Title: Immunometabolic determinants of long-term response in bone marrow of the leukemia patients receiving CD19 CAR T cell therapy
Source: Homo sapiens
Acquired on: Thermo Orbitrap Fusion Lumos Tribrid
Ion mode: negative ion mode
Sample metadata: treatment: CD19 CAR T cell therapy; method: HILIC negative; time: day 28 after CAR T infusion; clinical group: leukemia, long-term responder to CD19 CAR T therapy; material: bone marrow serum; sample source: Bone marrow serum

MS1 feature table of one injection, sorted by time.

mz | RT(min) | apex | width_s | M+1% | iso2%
368.9766 | 0.80 | 1.3e6 | 2 | - | -
291.0366 | 0.80 | 1.0e6 | 2 | - | -
412.9667 | 0.80 | 7.1e5 | 2 | - | -
163.0765 | 0.80 | 5.9e5 | 49 | - | -
278.9159 | 0.80 | 5.6e5 | 2 | - | -
242.9968 | 0.80 | 4.7e5 | 3 | - | -
123.0451 | 0.80 | 4.5e5 | 4 | - | -
406.1333 | 0.80 | 2.6e5 | 2 | - | -
277.1830 | 0.80 | 2.3e5 | 48 | - | -
186.9804 | 0.80 | 1.5e5 | 2 | - | -
297.0580 | 0.80 | 1.2e5 | 4 | - | -
257.1759 | 0.80 | 7.6e4 | 47 | - | -
183.0119 | 0.80 | 7.6e4 | 47 | - | -
359.1171 | 0.80 | 4.1e5 | 2 | - | -
384.0474 | 0.80 | 3.9e5 | 2 | - | -
151.0401 | 0.80 | 3.5e5 | 4 | - | -
291.1999 | 0.80 | 2.1e5 | 55 | - | -
382.1323 | 0.80 | 1.7e5 | 3 | - | -
337.0753 | 0.80 | 1.7e5 | 2 | - | -
396.1465 | 0.80 | 1.6e5 | 34 | - | -
320.0853 | 0.80 | 1.5e5 | 2 | - | -
133.0658 | 0.81 | 7.8e5 | 2 | - | -
109.0295 | 0.81 | 3.6e5 | 3 | - | -
215.0382 | 0.81 | 1.2e5 | 2 | - | -
105.9202 | 0.81 | 9.8e4 | 2 | - | -
195.1390 | 0.81 | 7.4e4 | 47 | - | -
311.2229 | 0.81 | 6.9e4 | 6 | - | -
349.0026 | 0.82 | 1.2e6 | 2 | 16 | -
378.1019 | 0.82 | 1.2e6 | 3 | - | -
223.0071 | 0.82 | 9.6e5 | 2 | - | -
421.2272 | 0.82 | 8.7e5 | 2 | - | -
121.0658 | 0.82 | 8.4e5 | 2 | - | -
119.0502 | 0.82 | 4.0e5 | 2 | - | -
295.8387 | 0.82 | 2.6e5 | 3 | - | -
279.1635 | 0.82 | 1.5e5 | 3 | - | -
251.0958 | 0.82 | 1.1e5 | 39 | - | -
270.2157 | 0.82 | 6.7e4 | 47 | - | -
253.0177 | 0.83 | 5.9e5 | 2 | - | -
307.0318 | 0.83 | 3.2e5 | 2 | - | -
160.9115 | 0.83 | 1.2e5 | 50 | - | -
